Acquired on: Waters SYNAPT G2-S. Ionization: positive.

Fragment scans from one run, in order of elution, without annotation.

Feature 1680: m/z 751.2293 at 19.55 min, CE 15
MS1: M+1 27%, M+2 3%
strong (>30%): 751.2213 733.0996 711.6712 661.6548 509.4626 509.4500 381.2120 344.7520 318.9047 284.2638 283.2570 269.2505 255.2260 236.1479 153.0666 114.8935 112.8948 109.1008

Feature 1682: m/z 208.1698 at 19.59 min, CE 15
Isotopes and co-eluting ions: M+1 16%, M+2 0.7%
strong (>30%): 208.1704 193.1451 192.1378
medium (5-30%): 178.1224 177.1137 176.1063 163.0971 162.0930 148.0754
weak (<5%): 194.1494 193.1693 165.1151 162.0878 151.1003 136.0764

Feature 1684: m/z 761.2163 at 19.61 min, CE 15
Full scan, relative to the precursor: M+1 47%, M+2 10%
strong (>30%): 343.0149 341.0145 284.0485 283.0473 282.0533 281.0512 221.0844
medium (5-30%): 761.2213 358.0630 357.0666 342.0220 342.0150 326.9672 266.9956 223.0800 222.0876 207.0318 147.0668

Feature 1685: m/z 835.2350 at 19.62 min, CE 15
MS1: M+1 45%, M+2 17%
strong (>30%): 357.0673 356.0675 355.0697 341.0179 283.0464 282.0517 281.0529 281.0471 266.9990 223.0816 221.0843
medium (5-30%): 343.0178 342.0184 268.9973 222.0869 207.0312 147.0676 147.0633

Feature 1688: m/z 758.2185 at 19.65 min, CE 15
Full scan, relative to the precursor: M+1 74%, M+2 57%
strong (>30%): 341.0170 281.0503
medium (5-30%): 758.2180 505.1039 503.1036 430.0887 429.0887 415.0366 355.0686 342.0180 326.9654 283.0500 282.0522 266.9989 221.0846 207.0325 149.0451 147.0659

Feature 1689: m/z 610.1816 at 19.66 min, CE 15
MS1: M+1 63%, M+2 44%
strong (>30%): 356.0715 355.0692 281.0493 266.9992 221.0837
medium (5-30%): 401.9831 400.9862 378.9667 357.0636 326.9666 283.0502 282.0504 268.9959 267.9995 250.9677 222.0825 149.0460 147.0658

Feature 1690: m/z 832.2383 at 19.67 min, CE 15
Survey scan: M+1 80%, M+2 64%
strong (>30%): 356.0700 355.0697 281.0508 266.9989 221.0835
medium (5-30%): 832.2496 429.0894 415.0375 400.9851 357.0645 341.0181 326.9652 282.0536 267.9995 222.0840 207.0331 150.8854 147.0660

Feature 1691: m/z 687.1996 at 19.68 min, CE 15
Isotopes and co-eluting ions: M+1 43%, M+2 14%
strong (>30%): 431.0845 402.9840 357.0669 356.0691 344.0160 343.0223 343.0125 342.0226 342.0150 341.0215 341.0135 283.0484 282.0517 268.9956 266.9980 221.0842 207.0336 147.0664

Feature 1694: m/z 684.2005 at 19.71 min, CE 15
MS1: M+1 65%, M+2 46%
strong (>30%): 429.0888 341.0172 221.0847 207.0328
medium (5-30%): 431.0883 430.0890 400.9874 356.0674 355.0693 343.0150 342.0173 324.9827 282.0508 281.0505 266.9989 222.0847 208.0323 147.0652

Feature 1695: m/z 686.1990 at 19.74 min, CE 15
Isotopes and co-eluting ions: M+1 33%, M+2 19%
strong (>30%): 431.0850 430.0931 429.0885 357.0693 356.0702 355.0684 343.0157 342.0170 341.0206 341.0111 266.9973 222.0885 221.0849 207.0324 147.0666
medium (5-30%): 686.1992 344.0141 281.0523

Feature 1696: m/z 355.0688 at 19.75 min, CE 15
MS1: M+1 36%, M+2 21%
strong (>30%): 324.9843 267.9993 267.0021 266.9972 250.9661
medium (5-30%): 355.0695 341.0175 340.1884 339.1807 312.2503 279.1224 271.9799 268.9991 252.9692 252.9460 251.9698 250.9750 177.0740

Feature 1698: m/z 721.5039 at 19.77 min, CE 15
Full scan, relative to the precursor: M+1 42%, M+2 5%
strong (>30%): 721.4974 719.6304 704.7014 679.5613 645.3898 634.4026 552.4091 515.1348 491.6992 409.0077 396.3298 365.3488 347.1668 330.3338 262.7596 256.2676 114.8941 112.8952
